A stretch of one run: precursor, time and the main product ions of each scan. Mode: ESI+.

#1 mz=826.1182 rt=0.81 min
622.0288 | 100
188.0704 | 30
623.0313 | 13
205.0969 | 9
189.0742 | 4

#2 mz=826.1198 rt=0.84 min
622.0286 | 100
188.0706 | 31
623.0312 | 14
205.0968 | 8
189.0734 | 4
146.0603 | 3

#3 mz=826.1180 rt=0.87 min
622.0284 | 100
188.0707 | 34
623.0331 | 12
205.0970 | 8
189.0734 | 4

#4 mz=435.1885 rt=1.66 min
179.0584 | 100
225.0655 | 64
207.0534 | 56
293.1277 | 54
161.0504 | 32
247.1207 | 32
275.1175 | 22
143.0379 | 20
226.0713 | 15
321.1208 | 13
294.1283 | 13
248.1238 | 11
229.1106 | 10
235.0480 | 8

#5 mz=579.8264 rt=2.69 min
501.3337 | 100
200.1025 | 20
503.3397 | 12
302.1939 | 11
502.3367 | 9
326.1700 | 8
575.3134 | 8
428.1078 | 8
159.0774 | 8
447.2562 | 8
154.0809 | 8
136.0739 | 7
441.3356 | 7
533.1863 | 7

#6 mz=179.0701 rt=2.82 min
137.0594 | 100
122.0373 | 42
94.0401 | 23
164.0475 | 20
138.0632 | 18
147.0460 | 9
179.0678 | 8
91.0566 | 7
165.0546 | 7
108.0589 | 7
135.0451 | 6
120.0554 | 6
146.0356 | 5
95.0200 | 5

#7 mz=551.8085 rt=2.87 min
200.1027 | 100
183.0768 | 28
166.0476 | 23
173.0912 | 20
347.1878 | 19
272.1576 | 19
201.1035 | 19
242.1485 | 17
258.1450 | 17
159.0761 | 16
89.0694 | 16
197.1291 | 16
276.1525 | 15
171.1122 | 15

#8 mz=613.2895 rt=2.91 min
246.1550 | 100
217.1384 | 54
547.2802 | 43
173.0906 | 40
175.1190 | 36
187.0709 | 32
183.0778 | 30
367.1595 | 28
548.2907 | 26
201.0857 | 24
284.1262 | 23
231.0979 | 22
266.1112 | 21
203.1070 | 21

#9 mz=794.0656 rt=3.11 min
634.3149 | 100
533.2668 | 49
262.1521 | 39
635.3226 | 31
463.2302 | 23
462.2321 | 23
576.3132 | 20
708.3695 | 19
380.1977 | 19
468.2538 | 19
244.0923 | 18
481.2338 | 18
594.3278 | 17
525.2683 | 17

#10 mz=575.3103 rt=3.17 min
185.1651 | 100
263.1397 | 90
228.1347 | 28
213.1583 | 23
460.2310 | 22
480.2440 | 20
340.1516 | 20
365.2239 | 20
202.0831 | 19
241.0846 | 17
218.1487 | 16
86.0947 | 16
147.1134 | 15
129.1042 | 15

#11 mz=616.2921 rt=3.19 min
304.1327 | 100
466.2442 | 71
438.2453 | 55
252.1088 | 40
579.3264 | 31
365.1924 | 29
155.0813 | 26
110.0715 | 25
187.1431 | 24
235.0841 | 20
223.1537 | 20
305.1306 | 17
224.1149 | 16
551.3280 | 15

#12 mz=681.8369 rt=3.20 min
622.0273 | 100
228.1328 | 33
357.1773 | 26
183.1109 | 25
315.1318 | 23
480.2199 | 23
244.0916 | 21
340.1524 | 17
216.0988 | 17
383.1906 | 16
211.1074 | 16
623.0333 | 14
411.1861 | 14
428.2196 | 12

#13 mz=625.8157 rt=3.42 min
623.0322 | 100
624.0328 | 25
622.0279 | 22
541.0089 | 11
540.0051 | 8
559.0165 | 4
542.0101 | 4
478.9891 | 3
477.9896 | 3

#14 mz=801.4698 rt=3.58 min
298.2110 | 100
397.2784 | 75
185.1282 | 42
299.2156 | 38
213.1593 | 30
801.4739 | 29
510.3701 | 28
284.1960 | 26
369.2907 | 23
292.1116 | 22
185.1639 | 18
253.1913 | 16
411.3162 | 15
217.0853 | 15

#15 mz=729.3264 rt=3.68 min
199.0699 | 100
314.0987 | 91
332.1080 | 89
217.0843 | 60
245.0759 | 45
248.1612 | 42
395.2276 | 42
144.0645 | 32
567.3179 | 31
466.2696 | 28
130.0899 | 25
189.0864 | 24
219.0816 | 22
315.1017 | 22

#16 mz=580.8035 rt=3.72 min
211.1341 | 100
120.0806 | 25
244.0935 | 17
270.1153 | 16
212.1395 | 15
579.2831 | 14
103.0594 | 13
205.1194 | 12
235.1071 | 12
231.1133 | 10
184.0668 | 9
245.1020 | 9
136.0736 | 9
399.1926 | 8

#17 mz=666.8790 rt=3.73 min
191.1181 | 100
219.1130 | 99
120.0803 | 69
290.1504 | 33
622.0252 | 27
329.1469 | 26
347.2274 | 23
574.3583 | 22
201.0852 | 20
258.1100 | 20
442.2298 | 17
419.1885 | 16
246.1817 | 16
311.1715 | 15

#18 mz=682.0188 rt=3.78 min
622.0287 | 100
623.0293 | 23
136.0719 | 13
199.1810 | 13
258.1417 | 11
365.1945 | 11
120.0793 | 11
226.0611 | 10
215.0971 | 10
428.1298 | 9
456.1405 | 9
349.1486 | 9
203.0658 | 8
364.0678 | 8

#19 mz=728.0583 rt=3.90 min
216.0974 | 100
285.1562 | 38
500.2466 | 37
105.0655 | 26
120.0827 | 22
399.1956 | 22
229.0924 | 21
430.3001 | 21
86.0979 | 21
543.3823 | 20
215.1455 | 18
301.1129 | 17
329.1828 | 17
147.1135 | 14

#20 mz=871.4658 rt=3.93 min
136.0742 | 100
201.1239 | 90
346.1754 | 86
638.8498 | 59
465.2313 | 58
173.1280 | 50
265.1185 | 49
300.1409 | 45
229.1012 | 43
639.3611 | 35
237.1250 | 35
518.2623 | 29
348.1514 | 28
137.0784 | 28

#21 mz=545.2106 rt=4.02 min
258.1458 | 100
110.0702 | 76
492.7315 | 62
527.3109 | 53
342.1270 | 45
414.1924 | 43
276.1557 | 42
528.3149 | 41
375.2243 | 40
120.0771 | 36
129.1005 | 36
200.0991 | 34
467.2297 | 33
213.0800 | 32

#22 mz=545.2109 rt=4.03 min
528.2996 | 100
526.3264 | 97
375.2198 | 90
527.3214 | 85
86.0972 | 84
130.0675 | 75
172.1152 | 73
543.2637 | 73
130.0833 | 72
353.1862 | 71
105.0696 | 71
470.1826 | 70
129.1008 | 65
201.1188 | 64

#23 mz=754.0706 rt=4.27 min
378.2025 | 100
215.1393 | 95
187.1445 | 74
311.1391 | 61
283.1418 | 57
136.0741 | 50
525.2763 | 38
624.3395 | 37
129.1037 | 31
247.1418 | 31
120.0798 | 22
219.1482 | 20
260.1086 | 19
333.1809 | 17

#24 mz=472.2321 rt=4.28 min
183.1024 | 100
345.1459 | 20
470.3280 | 13
184.1049 | 9
182.0950 | 8
346.1469 | 6

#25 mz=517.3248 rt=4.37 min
211.1335 | 100
197.1208 | 23
212.1350 | 16
515.2802 | 12
211.0966 | 12
198.1223 | 12
210.1280 | 11
515.3130 | 9
438.3105 | 9
147.1206 | 8
233.1528 | 7
189.1295 | 6
171.1145 | 6
184.0745 | 6

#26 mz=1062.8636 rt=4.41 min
369.2126 | 100
482.2929 | 53
387.2222 | 53
500.3074 | 38
268.1650 | 36
245.1277 | 28
173.0909 | 26
215.1391 | 25
777.4141 | 23
388.2268 | 22
187.1427 | 21
359.1662 | 21
344.1984 | 20
483.2956 | 16

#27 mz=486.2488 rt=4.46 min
197.1180 | 100
198.1216 | 12
196.1118 | 10

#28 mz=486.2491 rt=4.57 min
197.1179 | 100
196.1118 | 13
198.1211 | 13

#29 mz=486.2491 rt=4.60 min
197.1181 | 100
198.1218 | 14
196.1118 | 11

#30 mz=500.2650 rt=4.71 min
211.1339 | 100
197.1180 | 36
500.2639 | 21
212.1372 | 15
210.1275 | 8
198.1210 | 5

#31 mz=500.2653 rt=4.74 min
211.1339 | 100
197.1184 | 71
212.1370 | 16
500.2637 | 16
210.1268 | 14
196.1115 | 11
211.0969 | 8
198.1216 | 7

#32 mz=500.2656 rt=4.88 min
211.1343 | 100
197.1183 | 22
212.1367 | 17
210.1271 | 9
500.2663 | 6
196.1134 | 4

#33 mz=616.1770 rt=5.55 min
616.1773 | 100
557.1636 | 39
558.1664 | 15
614.1801 | 6
559.1636 | 4
498.1531 | 3
555.1737 | 2

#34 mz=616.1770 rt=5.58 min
616.1770 | 100
557.1641 | 40
558.1639 | 15
614.1827 | 5
555.1680 | 3
498.1521 | 3
559.1641 | 3

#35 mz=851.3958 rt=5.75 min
437.1905 | 100
438.1948 | 31
129.1017 | 31
110.0721 | 14
198.0856 | 13
438.2303 | 11
101.0710 | 11
120.0847 | 11
439.1949 | 10
157.1070 | 9
245.0763 | 9
86.1009 | 9
159.0901 | 9
343.1674 | 9

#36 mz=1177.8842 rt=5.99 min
357.2775 | 100
358.2809 | 26
375.2912 | 17
785.5953 | 8
339.2690 | 6
373.2718 | 6
413.2700 | 4
359.2847 | 4
355.2649 | 4
159.0896 | 3

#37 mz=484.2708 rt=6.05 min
211.1336 | 100
197.1178 | 93
484.2698 | 67
212.1395 | 14
198.1212 | 11
196.1112 | 10
210.1281 | 9
469.2487 | 6

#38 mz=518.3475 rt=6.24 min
500.3370 | 100
184.0726 | 85
518.3463 | 34
501.3366 | 28
502.3464 | 9
185.0754 | 5
482.3174 | 4
147.1166 | 4
128.0713 | 4
303.2284 | 4

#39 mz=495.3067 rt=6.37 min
495.3063 | 100
493.2925 | 21
184.0704 | 8
479.3086 | 8
177.0916 | 5
121.1000 | 4
132.0880 | 3
199.0218 | 3
107.1010 | 3
441.3285 | 3
480.3192 | 3
243.1007 | 3
223.1430 | 3
319.2642 | 3

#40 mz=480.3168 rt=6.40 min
480.3153 | 100
149.0969 | 14
184.0755 | 13
358.2323 | 12
325.2737 | 11
326.2727 | 11
179.1246 | 11
105.1129 | 11
102.9720 | 10
159.1232 | 10
124.0200 | 9
313.1378 | 9
121.0999 | 9
302.8592 | 9

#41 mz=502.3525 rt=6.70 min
502.3505 | 100
500.3852 | 16
207.1410 | 11
203.0669 | 11
499.3739 | 10
133.1107 | 9
485.3279 | 7
427.7453 | 7
439.2905 | 7
114.0672 | 7
356.9752 | 7
484.3546 | 6
149.1333 | 6
499.3030 | 6

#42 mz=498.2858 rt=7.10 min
211.1334 | 100
197.1177 | 50
498.2858 | 28
212.1384 | 16
210.1276 | 15
198.1218 | 7
196.1106 | 6

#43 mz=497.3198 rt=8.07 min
341.3027 | 100
155.0076 | 21
325.3066 | 18
342.3021 | 18
326.3078 | 7
109.0990 | 6
267.2632 | 5
165.0519 | 4
255.2110 | 4
98.9821 | 4
175.1557 | 4
203.1808 | 4
231.0623 | 3
149.1306 | 3

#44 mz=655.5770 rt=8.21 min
339.2843 | 100
337.2676 | 17
340.2872 | 16
622.0170 | 4
338.2673 | 4
355.2227 | 3
190.9977 | 3

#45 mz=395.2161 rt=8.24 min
189.0031 | 100
174.9882 | 99
185.0101 | 31
176.9846 | 30
170.9925 | 27
203.0210 | 27
157.0132 | 26
173.0088 | 26
190.9982 | 26
191.0174 | 26
177.0017 | 23
156.9765 | 23
158.9937 | 23
205.0175 | 22

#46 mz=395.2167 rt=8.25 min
174.9891 | 100
189.0039 | 98
170.9935 | 37
148.9608 | 32
173.0091 | 31
177.0034 | 31
167.0355 | 26
116.9726 | 25
203.0195 | 25
185.0074 | 23
191.0008 | 23
161.0097 | 23
176.9837 | 22
157.0152 | 22

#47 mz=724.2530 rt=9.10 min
683.2308 | 100
684.2317 | 48
685.2250 | 34
284.8140 | 10
684.2822 | 9
90.9755 | 8
685.3151 | 8
137.0507 | 8
368.3178 | 8
184.0723 | 8
387.7378 | 7
411.1025 | 7
687.2288 | 7
466.2539 | 7

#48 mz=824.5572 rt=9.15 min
494.2825 | 100
252.2667 | 69
286.0669 | 19
495.2907 | 16
350.2428 | 11
253.2708 | 11
270.2813 | 9
824.5628 | 8
496.2920 | 8
480.2715 | 6
414.2122 | 6
476.2682 | 6
508.2959 | 6
268.0523 | 5

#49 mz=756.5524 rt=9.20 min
756.5552 | 100
548.5410 | 7
140.0642 | 4
264.2991 | 4
403.0693 | 4
528.7568 | 4
118.0479 | 4
173.0326 | 3
160.9856 | 3
732.5329 | 3
314.2741 | 3
611.7261 | 3
144.0638 | 3
576.4771 | 3

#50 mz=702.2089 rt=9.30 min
355.0678 | 100
299.0597 | 76
223.0624 | 64
359.0243 | 49
285.0061 | 35
356.0709 | 33
225.0439 | 30
429.0876 | 20
167.0536 | 20
371.1004 | 19
341.0169 | 19
266.9956 | 16
357.0575 | 14
360.0267 | 13

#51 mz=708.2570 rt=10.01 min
667.2334 | 100
669.2266 | 46
668.2399 | 40
670.2274 | 25
685.2429 | 11
651.2217 | 10
433.1165 | 9
668.7294 | 8
653.1971 | 8
667.7366 | 7
383.0862 | 6
299.0241 | 6
686.2438 | 6
687.2432 | 6

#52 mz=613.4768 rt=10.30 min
613.4757 | 100
307.2630 | 12
308.2660 | 5
579.4308 | 5
370.2301 | 3
107.0844 | 3
290.1455 | 2
611.5034 | 2
240.0182 | 2
92.0568 | 2
333.2526 | 2
349.1330 | 2
280.0730 | 2
126.1355 | 2

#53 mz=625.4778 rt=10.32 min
622.0272 | 100
623.0293 | 50
540.0006 | 12
541.0082 | 7
477.9892 | 6
558.0087 | 5
455.9828 | 5
625.4799 | 4
413.9698 | 4
393.9766 | 3

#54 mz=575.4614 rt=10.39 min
575.4590 | 100
573.5240 | 9
432.9882 | 4
227.0237 | 4
180.1120 | 4
338.1069 | 4
242.8485 | 4
175.0308 | 3
327.0204 | 3
245.2298 | 3
529.3683 | 3
543.4620 | 3
573.5687 | 3
162.0607 | 3

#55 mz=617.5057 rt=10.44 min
617.5023 | 100
540.0095 | 49
560.4852 | 20
615.5838 | 16
372.9019 | 14
413.9858 | 13
134.0169 | 13
615.4905 | 13
176.0664 | 12
248.9805 | 12
165.0167 | 12
353.1305 | 11
478.9795 | 11
124.0868 | 11

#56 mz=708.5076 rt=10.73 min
551.3251 | 100
495.2624 | 90
607.3861 | 84
663.4498 | 65
552.3285 | 47
664.4574 | 36
608.3923 | 32
496.2666 | 24
439.2015 | 20
665.4531 | 7
609.3890 | 5
497.2676 | 5
553.3311 | 5
706.8175 | 5

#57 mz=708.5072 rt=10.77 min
551.3240 | 100
495.2628 | 92
607.3884 | 73
663.4498 | 55
552.3274 | 31
496.2661 | 28
608.3883 | 27
664.4558 | 22
439.2003 | 19
609.3969 | 8
553.3307 | 6
440.2072 | 6
706.5342 | 4
383.1375 | 4

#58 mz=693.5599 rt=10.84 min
693.5623 | 100
190.8989 | 10
175.0285 | 8
634.4434 | 8
389.1037 | 8
254.0251 | 7
233.0854 | 7
314.2705 | 7
650.8558 | 6
313.0400 | 6
265.1331 | 6
363.2980 | 6
225.0794 | 6
336.8118 | 6

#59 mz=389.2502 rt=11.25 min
389.2513 | 100
387.2365 | 14
387.2699 | 13
329.1703 | 8
251.1041 | 7
148.9848 | 7
387.1983 | 6
220.9655 | 6
240.8548 | 5

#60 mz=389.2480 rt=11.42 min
389.2480 | 100
387.2762 | 18
387.2300 | 14
387.1588 | 7
219.0026 | 7
386.8426 | 6
267.0405 | 6
213.1368 | 5

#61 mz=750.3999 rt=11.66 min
709.3793 | 100
710.3834 | 38
711.3814 | 33
712.3743 | 10
418.1517 | 9
383.0234 | 8
493.7228 | 7
712.7690 | 7
586.9149 | 7
693.3526 | 6
381.3047 | 6
563.3480 | 6
511.8138 | 5

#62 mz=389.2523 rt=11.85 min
389.2507 | 100
387.2327 | 29
387.2030 | 7
205.1224 | 6
351.1518 | 5
239.9337 | 5
204.9878 | 5
236.1561 | 4

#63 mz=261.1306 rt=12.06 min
261.1305 | 100
107.0485 | 8
132.0528 | 6
170.1073 | 5
134.0707 | 5
109.0733 | 5
133.0647 | 5
204.0349 | 4
259.2165 | 4
161.0899 | 4
178.0532 | 4
227.1476 | 4
205.1820 | 4
120.0660 | 4

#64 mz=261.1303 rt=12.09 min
261.1294 | 100
164.1033 | 10
93.0402 | 6
132.0763 | 6
177.0862 | 5
168.0798 | 5
160.0858 | 5
147.1040 | 4
150.0760 | 4
149.0563 | 4
148.1164 | 4
177.1120 | 4
184.0742 | 4
259.1382 | 4

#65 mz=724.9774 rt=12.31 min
701.9623 | 100
703.9576 | 47
683.9519 | 20
681.9561 | 17
702.9635 | 14
711.9570 | 13
582.0199 | 10
602.0204 | 7
713.9564 | 6
685.9516 | 5
637.9518 | 4
663.9440 | 4
704.9656 | 4

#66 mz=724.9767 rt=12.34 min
701.9608 | 100
703.9595 | 32
683.9541 | 22
711.9521 | 14
702.9647 | 14
681.9575 | 12
582.0143 | 8
602.0259 | 6
685.9561 | 6
724.9741 | 5
704.9623 | 5
713.9627 | 5
663.9445 | 4
637.9515 | 4

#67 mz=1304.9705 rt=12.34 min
701.9604 | 100
703.9578 | 35
1304.9745 | 21
683.9539 | 20
711.9572 | 16
702.9605 | 9
713.9517 | 6
685.9433 | 6
704.9630 | 4

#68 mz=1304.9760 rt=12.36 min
701.9614 | 100
703.9587 | 42
683.9481 | 22
1304.9738 | 18
702.9640 | 17
711.9572 | 8
713.9560 | 8
685.9488 | 8
704.9651 | 5

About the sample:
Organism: Mus musculus
MS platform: impact
Method: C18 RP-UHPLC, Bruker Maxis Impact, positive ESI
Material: caecum tissue
Health: healthy
Extract: methanol-water (1:1)
Dataset: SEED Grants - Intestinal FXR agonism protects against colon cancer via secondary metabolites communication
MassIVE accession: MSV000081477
